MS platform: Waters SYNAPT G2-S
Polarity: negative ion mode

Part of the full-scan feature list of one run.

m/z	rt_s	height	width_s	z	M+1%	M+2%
175.960	158	3.7e2	22	-	-	-
117.929	158	3.2e2	18	-	-	-
304.913	159	1.1e3	266	-	-	-
248.960	159	5.7e2	35	-	-	-
283.263	159	5.0e2	25	-	-	-
195.064	164	5.1e2	6	-	-	-
164.928	165	3.2e2	9	-	-	-
173.082	167	8.9e2	6	-	-	-
243.880	167	3.8e2	32	-	-	-
291.883	172	3.6e2	16	-	-	-
352.853	174	3.1e2	25	-	-	-
255.232	176	6.5e2	7	-	-	-
194.905	182	3.4e2	14	-	-	-
325.184	183	4.2e2	8	-	-	-
164.927	184	4.5e2	14	-	-	-
291.883	190	3.3e2	16	-	-	-
365.885	192	3.0e2	11	-	-	-
255.232	193	6.4e2	26	-	-	-
194.906	195	3.6e2	29	-	-	-
112.986	196	1.1e3	93	-	-	-
175.959	204	4.1e2	24	-	-	-
161.926	211	3.6e2	26	-	-	-
190.928	211	3.1e2	12	-	-	-
240.904	214	3.2e2	22	-	-	-
243.881	223	3.3e2	10	-	-	-
378.916	226	4.1e2	5	-	-	-
365.882	229	3.0e2	30	-	-	-
310.930	237	4.8e2	26	-	-	-
352.851	237	3.2e2	28	-	-	-
195.913	238	6.0e2	51	-	-	-
385.189	239	4.1e2	7	-	-	-
206.972	244	4.8e2	28	-	-	-
291.882	244	3.8e2	23	-	-	-
187.098	245	4.9e3	5	1	11	-
209.079	245	2.0e3	5	-	-	-
125.097	245	9.9e2	6	-	-	-
332.018	245	3.6e2	5	-	-	-
178.978	245	3.5e2	22	-	-	-
277.066	245	3.3e2	6	-	-	-
102.948	245	3.0e2	33	-	-	-
271.050	246	6.5e2	5	-	-	-
235.926	247	1.6e3	292	-	-	-
178.949	255	3.2e2	39	-	-	-
101.941	266	5.2e2	62	-	-	-
180.973	266	4.6e2	25	-	-	-
240.906	266	4.3e2	20	-	-	-
243.880	286	3.9e2	20	-	-	-
206.973	293	3.6e2	26	-	-	-
320.885	293	3.3e2	6	-	-	-
194.906	297	5.6e2	9	-	-	-
163.941	297	4.3e2	10	-	-	-
129.976	297	3.1e2	11	-	-	-
151.923	304	4.9e2	61	-	-	-
102.957	304	3.3e2	12	-	-	-
146.935	307	3.2e2	11	-	-	-
167.918	311	3.0e2	9	-	-	-
291.883	317	3.1e2	18	-	-	-
101.941	319	5.1e2	46	-	-	-
190.928	323	4.0e2	52	-	-	-
283.263	325	5.8e2	5	-	-	-
180.973	326	4.5e2	38	-	-	-
194.905	329	3.8e2	7	-	-	-
146.938	335	3.9e2	20	-	-	-
631.173	342	3.4e2	7	-	-	-
248.960	346	5.3e2	45	-	-	-
195.915	347	4.3e2	7	-	-	-
218.982	348	3.1e2	11	-	-	-
178.978	353	3.3e2	7	-	-	-
310.929	362	5.0e2	10	-	-	-
209.079	362	3.8e2	7	-	-	-
187.097	366	9.0e2	14	-	-	-
435.166	367	1.6e3	7	-	-	-
435.052	367	1.4e3	5	-	-	-
434.948	368	2.1e3	8	-	-	-
434.777	368	1.3e3	9	3	71	-
434.830	368	1.2e3	7	-	-	-
688.555	368	1.2e3	8	1	59	-
684.497	368	9.7e2	4	-	-	-
437.525	368	9.7e2	12	-	-	-
437.856	370	2.0e3	10	3	52	-
438.996	370	1.7e3	8	-	-	-
437.758	370	1.5e3	8	-	-	-
909.184	370	1.4e3	5	2	92	-
438.601	370	1.4e3	9	-	-	-
438.656	370	1.3e3	9	3	119	-
434.872	370	1.3e3	6	-	-	-
438.903	370	1.2e3	11	-	-	-
434.925	370	1.2e3	6	-	-	-
437.775	370	1.2e3	11	3	84	-
909.422	370	1.1e3	6	-	-	-
689.811	370	1.0e3	9	-	-	-
440.978	370	1.0e3	10	-	-	-
910.342	370	9.5e2	5	-	-	-
688.745	370	9.3e2	5	-	-	-
908.991	370	9.0e2	9	-	-	-
684.686	370	8.8e2	6	-	-	-
442.726	370	7.0e2	8	-	-	-
442.205	370	6.2e2	9	-	-	-
438.851	371	2.8e3	8	3	52	-
437.740	371	2.3e3	8	-	-	-
438.913	371	2.3e3	7	3	81	-
438.714	371	2.2e3	7	3	84	-
439.302	371	2.1e3	6	-	-	-
438.870	371	1.7e3	7	3	72	-
440.349	371	1.6e3	8	-	-	-
909.736	371	1.6e3	10	2	85	-
909.983	371	1.6e3	5	-	-	-
438.889	371	1.5e3	9	-	-	-
438.689	371	1.4e3	11	-	-	-
690.662	371	1.3e3	11	-	-	-
909.375	371	1.3e3	8	1	53	-
440.294	371	1.3e3	9	-	-	-
909.447	371	1.3e3	9	2	90	-
440.960	371	1.2e3	12	3	82	-
440.128	371	1.2e3	8	-	-	-
689.665	371	1.2e3	4	3	90	-
689.699	371	1.2e3	9	-	-	-
435.132	371	1.2e3	4	-	-	-
440.995	371	1.1e3	7	3	80	-
909.909	371	1.1e3	7	-	-	-
437.818	371	1.1e3	12	-	-	-
440.751	371	1.1e3	10	-	-	-
690.182	371	1.1e3	6	3	94	-
440.405	371	1.1e3	6	-	-	-
910.067	371	1.1e3	4	-	-	-
910.552	371	1.1e3	9	-	-	-
437.678	371	1.1e3	10	-	-	-
440.385	371	1.0e3	9	-	-	-
689.961	371	1.0e3	8	-	-	-
910.446	371	1.0e3	9	-	-	-
690.137	371	9.7e2	7	3	145	-
909.711	371	9.6e2	10	-	-	-
911.985	371	9.3e2	6	-	-	-
441.221	371	8.5e2	9	-	-	-
908.560	371	8.3e2	11	3	128	-
690.049	371	8.1e2	8	3	141	-
689.893	371	7.7e2	4	-	-	-
908.316	371	7.6e2	8	-	-	-
908.534	371	6.8e2	9	-	-	-
691.863	371	6.7e2	8	-	-	-
684.669	371	6.6e2	7	-	-	-
909.879	371	6.6e2	12	2	103	-
441.106	371	6.6e2	7	-	-	-
437.096	371	5.7e2	13	-	-	-
439.115	372	2.7e3	7	1	40	24
438.818	372	2.2e3	5	3	89	-
438.765	372	2.0e3	6	-	-	-
438.792	372	2.0e3	9	-	-	-
909.770	372	1.9e3	9	-	-	-
439.344	372	1.8e3	6	-	-	-
438.669	372	1.8e3	8	-	-	-
438.002	372	1.7e3	8	-	-	-
438.962	372	1.6e3	4	-	-	-
440.526	372	1.6e3	11	2	77	-
437.908	372	1.6e3	11	-	-	-
438.061	372	1.5e3	9	-	-	-
439.139	372	1.5e3	8	-	-	-
439.286	372	1.5e3	9	-	-	-
440.148	372	1.5e3	8	2	83	-
440.218	372	1.5e3	8	-	-	-
438.703	372	1.4e3	8	2	86	-
438.301	372	1.4e3	8	3	64	-
441.442	372	1.3e3	12	-	-	-
440.690	372	1.3e3	11	3	93	-
688.721	372	1.3e3	7	-	-	-
439.629	372	1.2e3	6	-	-	-
690.063	372	1.2e3	8	3	94	-
441.890	372	1.2e3	6	-	-	-
688.832	372	1.1e3	10	-	-	-
435.091	372	1.1e3	10	-	-	-
909.019	372	1.1e3	10	3	120	-
437.560	372	1.1e3	11	-	-	-
439.766	372	1.1e3	8	-	-	-
910.287	372	1.0e3	8	3	89	-
440.232	372	1.0e3	4	3	122	-
437.959	372	1.0e3	16	-	-	-
909.064	372	9.8e2	10	2	99	-
437.847	372	9.7e2	10	-	-	-
441.808	372	9.7e2	8	-	-	-
690.025	372	9.7e2	10	3	165	-
909.825	372	9.4e2	13	2	114	-
909.586	372	9.4e2	8	-	-	-
440.176	372	8.7e2	6	-	-	-
446.221	372	8.5e2	12	-	-	-
908.618	372	8.3e2	11	2	150	-
688.633	372	7.9e2	8	-	-	-
440.804	372	7.6e2	8	-	-	-
437.231	372	7.5e2	5	-	-	-
441.577	372	7.3e2	9	-	-	-
910.689	372	5.7e2	12	3	162	-
439.238	373	2.5e3	7	3	49	-
437.869	373	1.8e3	6	-	-	-
909.512	373	1.8e3	7	-	-	-
439.060	373	1.7e3	9	-	-	-
690.222	373	1.7e3	9	2	62	-
690.875	373	1.3e3	4	-	-	-
437.986	373	1.2e3	12	-	-	-
690.418	373	1.2e3	9	-	-	-
437.711	373	1.1e3	9	2	74	-
909.809	373	1.1e3	11	2	100	-
441.786	373	1.0e3	7	-	-	-
440.332	373	1.0e3	10	2	87	-
688.417	373	9.7e2	9	-	-	-
690.531	373	9.4e2	7	-	-	-
440.455	373	9.4e2	8	-	-	-
911.177	373	9.3e2	10	-	-	-
909.281	373	9.1e2	9	3	116	-
689.755	373	9.0e2	10	3	138	-
442.746	373	8.1e2	10	-	-	-
909.857	373	8.1e2	12	3	106	-
688.525	373	7.8e2	7	-	-	-
442.274	373	7.7e2	6	-	-	-
688.651	373	7.4e2	10	-	-	-
441.235	373	7.3e2	12	-	-	-
911.692	373	7.2e2	6	-	-	-
911.403	373	7.1e2	13	-	-	-
439.423	374	2.3e3	7	-	-	-
439.030	374	2.1e3	8	-	-	-
439.215	374	1.8e3	7	3	61	-
438.774	374	1.7e3	8	-	-	-
437.930	374	1.3e3	9	-	-	-
909.539	374	9.3e2	12	-	-	-
689.922	374	8.6e2	11	3	179	-
441.500	374	8.5e2	9	-	-	-
439.449	374	8.0e2	7	-	-	-
438.842	374	7.7e2	14	-	-	-
689.087	374	7.5e2	5	-	-	-
438.969	375	1.4e3	8	-	-	-
437.921	375	1.3e3	9	-	-	-
438.082	375	1.0e3	9	-	-	-
438.560	375	9.0e2	8	-	-	-
452.045	376	4.4e2	9	-	-	-
438.927	377	9.0e2	6	-	-	-
450.426	377	8.0e2	4	-	-	-
242.943	377	7.1e2	26	-	-	-
450.109	377	6.8e2	8	-	-	-
453.213	377	5.0e2	7	-	-	-
451.782	378	8.6e2	7	-	-	-
450.540	378	8.1e2	15	-	-	-
450.709	378	7.9e2	11	-	-	-
450.356	378	7.3e2	5	-	-	-
451.487	378	6.7e2	7	-	-	-
450.788	379	1.2e3	9	-	-	-
450.740	379	9.1e2	10	-	-	-
450.298	379	8.7e2	9	3	100	-
450.677	379	8.5e2	7	-	-	-
706.178	379	5.9e2	5	-	-	-
450.370	379	5.8e2	11	-	-	-
706.417	379	3.9e2	7	-	-	-
705.860	379	3.7e2	5	-	-	-
450.396	380	1.0e3	9	-	-	-
450.278	380	6.8e2	7	-	-	-
450.761	380	6.5e2	9	-	-	-
450.314	380	6.2e2	15	3	129	-
450.217	380	5.6e2	6	-	-	-
452.015	380	5.1e2	7	-	-	-
450.496	382	1.3e3	9	2	40	-
450.619	382	9.8e2	6	-	-	-
450.459	382	9.4e2	9	-	-	-
450.250	382	8.8e2	8	3	115	-
450.524	383	7.4e2	9	-	-	-
450.437	383	4.7e2	13	-	-	-
451.721	384	6.2e2	13	-	-	-
454.213	384	4.1e2	9	-	-	-
434.866	384	3.6e2	10	-	-	-
451.633	385	4.8e2	7	-	-	-
206.973	387	4.2e2	14	-	-	-
918.981	387	3.7e2	6	-	-	-
908.643	387	3.3e2	10	-	-	-
454.436	388	3.7e2	6	-	-	-
175.960	388	3.0e2	37	-	-	-
304.913	389	6.5e2	57	-	-	-
438.891	389	3.5e2	8	-	-	-
438.615	389	3.4e2	6	-	-	-
450.696	390	4.7e2	9	-	-	-
164.927	390	4.1e2	9	-	-	-
439.436	390	3.5e2	10	-	-	-
194.905	391	3.0e2	7	-	-	-
195.914	392	4.1e2	14	-	-	-
437.910	394	3.1e2	11	-	-	-
450.320	395	3.7e2	7	-	-	-
909.603	395	3.1e2	8	-	-	-
200.881	396	3.1e2	34	-	-	-
283.264	397	6.5e2	86	-	-	-
101.941	397	3.3e2	18	-	-	-
242.176	403	2.8e3	4	-	-	-
180.973	405	3.8e2	56	-	-	-
439.087	405	3.5e2	12	-	-	-
450.641	412	3.4e2	11	-	-	-
431.227	413	1.7e3	3	-	-	-
179.071	413	6.4e2	9	-	-	-
229.144	417	1.2e3	6	-	-	-
450.543	417	3.0e2	10	-	-	-
196.985	419	3.0e2	23	-	-	-
255.232	422	6.5e2	17	-	-	-
301.164	422	4.1e2	9	-	-	-
315.180	431	2.7e3	7	-	-	-
146.938	431	4.7e2	5	-	-	-
164.927	431	4.2e2	37	-	-	-
499.171	431	3.5e2	17	-	-	-
243.160	434	1.6e3	3	-	-	-
248.961	442	4.5e2	13	-	-	-
325.201	442	3.6e2	6	-	-	-
476.043	445	4.8e2	12	-	-	-
411.975	445	3.0e2	14	-	-	-
193.087	446	3.0e3	7	1	20	-
296.616	450	9.7e2	13	-	-	-
214.051	450	7.5e2	4	-	-	-
257.176	450	5.3e2	7	-	-	-
299.186	450	3.8e2	10	-	-	-
499.172	450	3.0e2	26	-	-	-
344.152	454	5.1e2	15	-	-	-
315.253	457	8.6e2	10	-	-	-
343.211	460	2.8e3	4	-	-	-
293.178	463	4.4e2	17	-	-	-
216.853	463	3.2e2	6	-	-	-
175.959	465	3.4e2	11	-	-	-
293.175	466	5.0e2	4	-	-	-
194.082	467	2.4e3	3	-	-	-
374.166	467	3.0e2	31	-	-	-
248.963	469	3.3e2	19	-	-	-
265.147	474	1.2e3	45	-	-	-
357.226	475	6.5e2	6	-	-	-
257.212	476	4.1e2	6	-	-	-
297.117	478	3.4e2	9	-	-	-
285.207	482	1.4e3	6	-	-	-
313.237	482	1.3e3	5	-	-	-
371.241	482	4.4e2	7	-	-	-
307.189	482	4.1e2	4	-	-	-
433.131	482	3.1e2	13	-	-	-
129.977	483	4.5e2	16	-	-	-
343.247	486	1.0e3	10	-	-	-
374.170	486	4.0e2	5	-	-	-
216.854	486	3.3e2	10	-	-	-
845.318	489	1.1e3	4	-	-	-
146.965	489	4.6e2	8	-	-	-
327.217	489	3.7e2	8	-	-	-
315.253	490	1.4e3	5	-	-	-
271.227	493	1.5e3	5	-	-	-
117.929	494	5.4e2	7	-	-	-
299.222	497	1.3e3	6	-	-	-
311.167	498	5.3e2	19	-	-	-
239.067	499	7.6e2	3	-	-	-
283.079	501	9.0e2	3	-	-	-
375.162	501	3.7e2	9	-	-	-
385.259	504	8.2e2	5	-	-	-
269.212	504	8.0e2	9	-	-	-
473.086	505	4.0e2	7	-	-	-
422.326	507	2.4e3	4	-	-	-
311.221	508	3.7e2	7	-	-	-
373.164	509	2.5e3	26	1	30	13
456.086	510	2.0e3	28	-	-	-
285.243	510	1.2e3	4	-	-	-
419.169	510	9.5e2	18	1	35	-
301.157	510	8.4e2	34	1	24	-
309.173	510	5.7e2	42	-	-	-
458.088	510	4.6e2	11	-	-	-
248.960	511	5.6e2	17	-	-	-
473.090	511	5.3e2	8	-	-	-
409.142	511	3.4e2	19	1	41	-
355.247	512	6.1e2	6	-	-	-
313.238	513	2.8e3	4	-	-	-
457.088	513	9.6e2	24	-	-	-
297.243	514	1.2e3	6	-	-	-
371.243	515	2.4e3	5	-	-	-
315.253	515	1.4e3	6	-	-	-
343.247	515	1.1e3	3	-	-	-
671.417	515	3.8e2	10	-	-	-
439.229	515	3.5e2	6	-	-	-
271.227	519	6.2e2	6	-	-	-
792.381	519	3.8e2	33	-	-	-
355.246	520	8.2e2	6	-	-	-
293.178	520	6.5e2	42	-	-	-
353.199	524	3.5e2	32	-	-	-
250.145	526	3.7e3	4	-	-	-
271.227	526	1.0e3	5	-	-	-
311.168	526	3.9e2	19	-	-	-
311.200	527	7.5e2	4	-	-	-
397.227	527	3.3e2	28	-	-	-
520.381	529	7.0e2	4	-	-	-
327.253	529	5.6e2	8	-	-	-
339.199	529	4.4e2	14	-	-	-
146.967	529	3.0e2	10	-	-	-
791.379	531	6.5e2	53	-	-	-
431.189	533	4.7e2	10	-	-	-
415.267	534	3.8e2	5	-	-	-
264.160	535	9.8e2	8	-	-	-
299.258	536	1.1e4	4	1	21	-
367.245	536	1.2e3	3	-	-	-
269.212	537	7.8e2	6	-	-	-
378.274	540	3.0e2	16	-	-	-
355.158	543	6.3e2	16	-	-	-
313.274	543	5.1e2	8	-	-	-
311.201	545	9.5e3	3	1	23	-
309.144	545	6.6e2	8	-	-	-
325.238	545	4.9e2	4	-	-	-
297.243	546	2.1e3	7	1	20	-
269.211	548	1.0e3	7	-	-	-
498.926	548	4.0e2	13	-	-	-
337.202	548	3.2e2	8	-	-	-
